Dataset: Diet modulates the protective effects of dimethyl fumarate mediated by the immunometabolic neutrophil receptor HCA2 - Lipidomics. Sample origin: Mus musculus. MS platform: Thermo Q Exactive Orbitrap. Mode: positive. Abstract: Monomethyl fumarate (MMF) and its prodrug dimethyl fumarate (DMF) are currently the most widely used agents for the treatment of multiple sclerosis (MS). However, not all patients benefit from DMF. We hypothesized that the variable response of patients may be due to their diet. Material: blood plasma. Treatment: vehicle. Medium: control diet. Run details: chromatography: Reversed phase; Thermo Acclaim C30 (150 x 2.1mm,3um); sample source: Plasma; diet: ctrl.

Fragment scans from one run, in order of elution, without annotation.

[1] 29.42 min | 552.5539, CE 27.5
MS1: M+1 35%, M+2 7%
++++, > 70 %	492.4972
+, ≤ 10 %	91.9550, 91.9492, 428.9553, 502.7543, 241.7889, 455.1619, 82.9019, 121.1035

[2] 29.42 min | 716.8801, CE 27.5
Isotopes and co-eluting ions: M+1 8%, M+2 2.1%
++++, > 70 %	91.9528, 240.9680
+++, 30–70 %	226.9523, 562.4824, 476.8076
++, 10–30 %	237.2674, 61.9499, 53.9282

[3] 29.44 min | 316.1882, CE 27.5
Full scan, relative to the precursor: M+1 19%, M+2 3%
++++, > 70 %	316.1890
+, ≤ 10 %	91.9509, 260.1270, 256.2642, 155.0148, 118.9534

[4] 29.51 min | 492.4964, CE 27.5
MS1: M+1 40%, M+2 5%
++++, > 70 %	492.4977
++, 10–30 %	91.9522
+, ≤ 10 %	163.1740, 217.8019, 433.0039, 298.0090, 343.9139, 76.0477, 84.8712

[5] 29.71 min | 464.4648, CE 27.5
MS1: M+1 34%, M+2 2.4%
++++, > 70 %	464.4660
+, ≤ 10 %	359.0381, 443.8551, 91.9524, 88.9766, 240.1635, 81.9671

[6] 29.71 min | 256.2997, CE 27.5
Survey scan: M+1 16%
++++, > 70 %	256.3007
+, ≤ 10 %	60.0811

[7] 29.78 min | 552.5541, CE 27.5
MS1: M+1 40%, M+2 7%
++++, > 70 %	492.4973
+, ≤ 10 %	91.9517, 492.5692, 424.8669, 216.9135, 304.8956

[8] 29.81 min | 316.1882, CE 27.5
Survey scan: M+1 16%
++++, > 70 %	316.1893
+, ≤ 10 %	260.1263, 91.9517, 103.8935, 216.9053, 206.7918, 70.0713

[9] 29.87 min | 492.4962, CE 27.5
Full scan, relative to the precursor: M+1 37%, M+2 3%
++++, > 70 %	492.4979
++, 10–30 %	91.9507
+, ≤ 10 %	219.0785, 91.9558, 52.0406

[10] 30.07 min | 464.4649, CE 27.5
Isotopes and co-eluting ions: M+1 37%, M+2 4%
++++, > 70 %	464.4651
++, 10–30 %	91.9525
+, ≤ 10 %	231.2228, 355.8292, 418.3926, 91.9474, 112.9666, 86.0484

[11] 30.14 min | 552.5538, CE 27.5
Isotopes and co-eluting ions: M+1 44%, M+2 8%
++++, > 70 %	492.4976
+, ≤ 10 %	492.5702, 91.9509, 467.4263, 85.9955

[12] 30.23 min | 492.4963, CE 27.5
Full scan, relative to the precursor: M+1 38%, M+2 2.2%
++++, > 70 %	492.4958
++, 10–30 %	91.9503
+, ≤ 10 %	319.1565, 165.9410, 160.1819

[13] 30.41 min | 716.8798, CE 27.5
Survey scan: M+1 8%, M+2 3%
++++, > 70 %	226.9527
+++, 30–70 %	91.9498, 240.9666, 633.0764, 91.9546
++, 10–30 %	196.9060, 342.8286, 54.9762

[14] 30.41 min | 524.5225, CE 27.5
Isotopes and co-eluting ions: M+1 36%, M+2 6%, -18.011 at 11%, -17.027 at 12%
++++, > 70 %	464.4662
+, ≤ 10 %	91.9490, 405.8403, 360.8400, 91.9540, 270.1619, 100.0405

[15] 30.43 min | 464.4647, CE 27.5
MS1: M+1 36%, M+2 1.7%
++++, > 70 %	464.4664
++, 10–30 %	91.9531
+, ≤ 10 %	153.8577, 184.8182, 348.2187, 127.9773, 58.0438, 128.9019, 112.0522, 246.9855

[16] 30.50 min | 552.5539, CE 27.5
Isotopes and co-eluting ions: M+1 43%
++++, > 70 %	492.4975
+, ≤ 10 %	91.9527, 403.0143, 158.0748, 127.1431, 125.0712

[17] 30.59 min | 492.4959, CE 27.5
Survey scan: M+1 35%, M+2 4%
++++, > 70 %	492.4971
++, 10–30 %	91.9535, 91.9480
+, ≤ 10 %	409.8342, 186.1955, 166.1909, 182.8209

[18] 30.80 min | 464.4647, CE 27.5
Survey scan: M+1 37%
++++, > 70 %	464.4668
+, ≤ 10 %	91.9493, 410.9481, 381.7993, 218.8174, 404.8182, 186.8969, 115.8521, 194.7666, 311.3591, 170.8722, 181.9354, 68.9570

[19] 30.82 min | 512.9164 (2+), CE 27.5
++++, > 70 %	91.9498, 452.4547, 193.5452, 506.5758, 725.6245, 195.9708, 190.5884, 223.8173, 164.1651
+++, 30–70 %	141.9702

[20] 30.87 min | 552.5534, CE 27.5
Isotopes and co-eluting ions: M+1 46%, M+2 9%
++++, > 70 %	492.4974
+, ≤ 10 %	91.9532, 492.5701, 552.5500, 501.5339, 279.7278

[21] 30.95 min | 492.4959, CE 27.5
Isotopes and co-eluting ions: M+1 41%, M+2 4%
++++, > 70 %	492.4981
++, 10–30 %	91.9522
+, ≤ 10 %	478.8470, 278.3119, 446.6539, 168.1276

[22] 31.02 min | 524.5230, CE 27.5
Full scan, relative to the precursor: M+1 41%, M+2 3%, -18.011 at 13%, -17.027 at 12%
++++, > 70 %	464.4656
+, ≤ 10 %	91.9500, 248.2711, 226.7876, 325.2971

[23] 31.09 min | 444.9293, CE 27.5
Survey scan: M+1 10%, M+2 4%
++++, > 70 %	158.9648, 91.9520, 172.9803, 303.0628, 244.8420
+++, 30–70 %	299.0361, 282.0855, 126.1163, 100.0546

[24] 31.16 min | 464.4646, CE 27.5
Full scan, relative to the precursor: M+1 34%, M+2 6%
++++, > 70 %	464.4658
+, ≤ 10 %	91.9533, 91.9480, 163.8640, 405.8433, 451.7003, 182.8562, 57.9695, 57.9349

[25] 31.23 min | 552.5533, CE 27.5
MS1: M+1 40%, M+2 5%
++++, > 70 %	492.4977
+, ≤ 10 %	91.9531, 492.5702, 387.0270, 92.0536

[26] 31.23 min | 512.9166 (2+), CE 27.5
++++, > 70 %	91.9531
+++, 30–70 %	226.9544, 605.4235, 367.4157, 134.8653, 311.2183

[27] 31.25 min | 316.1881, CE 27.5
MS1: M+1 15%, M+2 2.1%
++++, > 70 %	316.1893
+, ≤ 10 %	256.2652, 91.9538, 171.9213, 64.0209, 240.9389

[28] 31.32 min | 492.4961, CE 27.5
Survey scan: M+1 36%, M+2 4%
++++, > 70 %	492.4980
++, 10–30 %	91.9503, 410.4861
+, ≤ 10 %	76.0564, 143.8431

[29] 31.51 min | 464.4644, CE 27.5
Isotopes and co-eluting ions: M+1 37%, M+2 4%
++++, > 70 %	464.4657
++, 10–30 %	91.9518
+, ≤ 10 %	411.2879, 334.9919, 76.9787

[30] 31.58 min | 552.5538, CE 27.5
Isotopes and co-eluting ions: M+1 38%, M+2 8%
++++, > 70 %	492.4974
+, ≤ 10 %	91.9506

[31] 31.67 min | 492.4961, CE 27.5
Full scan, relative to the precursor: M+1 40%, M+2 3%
++++, > 70 %	492.4973
++, 10–30 %	91.9495
+, ≤ 10 %	91.9550, 202.2472, 317.0229, 111.0331, 93.0957

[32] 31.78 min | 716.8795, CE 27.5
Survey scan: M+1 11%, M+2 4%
++++, > 70 %	240.9684, 226.9524, 91.9547
+++, 30–70 %	91.9489, 229.7663, 305.8763, 104.9926, 437.0178, 550.7158, 92.1182, 239.0588, 336.2583, 176.8727, 165.8819, 104.9480, 81.0803

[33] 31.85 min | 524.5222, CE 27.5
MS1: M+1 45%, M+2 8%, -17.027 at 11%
++++, > 70 %	464.4662
+, ≤ 10 %	91.9489, 91.9545, 405.8393, 414.9073, 134.1013

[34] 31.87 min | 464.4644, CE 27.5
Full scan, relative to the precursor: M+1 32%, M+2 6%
++++, > 70 %	464.4669
+, ≤ 10 %	91.9530, 91.9482, 339.0103, 287.1508, 361.1167, 70.0263, 55.9002

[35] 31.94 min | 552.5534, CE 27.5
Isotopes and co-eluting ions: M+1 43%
++++, > 70 %	492.4977
+, ≤ 10 %	91.9523, 552.5529, 424.0861

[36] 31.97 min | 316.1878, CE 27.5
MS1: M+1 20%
++++, > 70 %	316.1891
+, ≤ 10 %	91.9511, 256.2643, 152.1399

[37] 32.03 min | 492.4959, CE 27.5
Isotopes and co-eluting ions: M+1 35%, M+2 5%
++++, > 70 %	492.4977
++, 10–30 %	91.9525
+, ≤ 10 %	108.9513, 179.8970, 89.9517

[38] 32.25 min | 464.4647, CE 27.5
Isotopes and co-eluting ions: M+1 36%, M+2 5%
++++, > 70 %	464.4657
+, ≤ 10 %	91.9526, 91.9474, 213.9977, 54.0380

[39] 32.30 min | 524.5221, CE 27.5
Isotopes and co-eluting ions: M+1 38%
++++, > 70 %	464.4661
+, ≤ 10 %	91.9537, 405.8355, 91.9487

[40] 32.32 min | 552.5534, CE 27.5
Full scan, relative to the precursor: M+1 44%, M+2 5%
++++, > 70 %	492.4974
+, ≤ 10 %	91.9517, 388.4579, 191.0954

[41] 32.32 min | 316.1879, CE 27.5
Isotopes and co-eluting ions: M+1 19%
++++, > 70 %	316.1891
+, ≤ 10 %	91.9538, 256.2638, 91.9491, 55.0082, 56.9503

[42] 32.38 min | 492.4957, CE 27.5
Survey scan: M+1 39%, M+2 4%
++++, > 70 %	492.4971
++, 10–30 %	91.9513
+, ≤ 10 %	120.0152, 131.1371

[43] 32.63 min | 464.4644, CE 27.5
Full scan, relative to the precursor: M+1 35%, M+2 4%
++++, > 70 %	464.4658
+, ≤ 10 %	91.9511, 412.1806, 162.8176, 175.8978

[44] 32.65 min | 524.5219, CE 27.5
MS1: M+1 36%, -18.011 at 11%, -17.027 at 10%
++++, > 70 %	464.4658
+, ≤ 10 %	91.9521, 360.8400

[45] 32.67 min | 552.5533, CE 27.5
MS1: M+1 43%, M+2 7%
++++, > 70 %	492.4976
+, ≤ 10 %	91.9537

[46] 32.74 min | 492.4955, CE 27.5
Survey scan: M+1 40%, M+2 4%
++++, > 70 %	492.4978
+, ≤ 10 %	91.9495, 170.8397, 113.9197, 70.8997, 280.2883, 95.0357, 69.0261

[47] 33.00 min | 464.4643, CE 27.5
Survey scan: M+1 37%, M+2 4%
++++, > 70 %	464.4659
+, ≤ 10 %	91.9529, 294.2594, 68.0747, 82.9243

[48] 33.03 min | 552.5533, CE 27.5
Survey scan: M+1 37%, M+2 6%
++++, > 70 %	492.4974
+, ≤ 10 %	91.9504, 428.8297, 539.5367

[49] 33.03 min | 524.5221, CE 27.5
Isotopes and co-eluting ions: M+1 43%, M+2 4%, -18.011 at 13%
++++, > 70 %	464.4661
+, ≤ 10 %	91.9509, 405.8386, 346.8237, 311.9197

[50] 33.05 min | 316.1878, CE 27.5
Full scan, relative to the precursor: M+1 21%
++++, > 70 %	316.1894
+, ≤ 10 %	260.1257, 124.0152, 207.1008, 84.0958, 91.9490, 132.0591

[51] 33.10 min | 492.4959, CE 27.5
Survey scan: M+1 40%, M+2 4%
++++, > 70 %	492.4974
++, 10–30 %	91.9510
+, ≤ 10 %	320.3282, 312.9651, 161.8862

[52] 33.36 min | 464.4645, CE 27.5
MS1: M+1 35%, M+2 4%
++++, > 70 %	464.4657
+, ≤ 10 %	91.9526, 347.0339, 423.9098, 144.1602, 336.7982, 389.2885, 356.3221, 192.9980, 407.8413, 66.9114, 93.0014

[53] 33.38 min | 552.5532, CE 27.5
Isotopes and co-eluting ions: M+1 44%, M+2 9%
++++, > 70 %	492.4976
+, ≤ 10 %	492.5697, 91.9491, 91.9541

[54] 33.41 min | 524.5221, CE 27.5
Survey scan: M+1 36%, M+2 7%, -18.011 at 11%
++++, > 70 %	464.4661
+, ≤ 10 %	405.8392

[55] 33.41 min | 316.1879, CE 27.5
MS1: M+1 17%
++++, > 70 %	316.1892
+, ≤ 10 %	91.9522, 153.8654, 83.0214, 51.0546

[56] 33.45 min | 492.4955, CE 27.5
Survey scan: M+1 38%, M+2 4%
++++, > 70 %	492.4972
++, 10–30 %	91.9511
+, ≤ 10 %	345.7103, 66.0810, 333.7625

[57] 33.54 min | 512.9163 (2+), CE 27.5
++++, > 70 %	91.9518
+++, 30–70 %	423.4116, 137.9145, 95.7807, 79.6519, 247.0814, 263.4272

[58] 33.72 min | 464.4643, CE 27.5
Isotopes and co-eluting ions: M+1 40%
++++, > 70 %	464.4660
+, ≤ 10 %	91.9496, 218.9007, 91.9543, 278.1076, 235.8392, 87.9043, 55.9189

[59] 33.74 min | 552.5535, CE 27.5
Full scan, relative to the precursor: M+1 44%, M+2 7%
++++, > 70 %	492.4975
+, ≤ 10 %	91.9546

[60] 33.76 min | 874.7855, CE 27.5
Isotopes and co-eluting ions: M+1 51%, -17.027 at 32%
++++, > 70 %	91.9521
++, 10–30 %	819.1375, 281.3234, 91.9471, 77.9779

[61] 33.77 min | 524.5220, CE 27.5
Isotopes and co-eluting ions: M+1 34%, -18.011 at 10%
++++, > 70 %	464.4659
+, ≤ 10 %	91.9491, 433.8369, 405.8380

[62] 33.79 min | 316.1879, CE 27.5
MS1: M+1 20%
++++, > 70 %	316.1891
+, ≤ 10 %	91.9516, 260.1270, 58.7543, 94.2210, 99.3217, 96.3347, 75.1581, 63.2952

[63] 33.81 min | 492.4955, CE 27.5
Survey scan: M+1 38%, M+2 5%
++++, > 70 %	492.4973
+, ≤ 10 %	91.9490, 91.9536, 249.7930
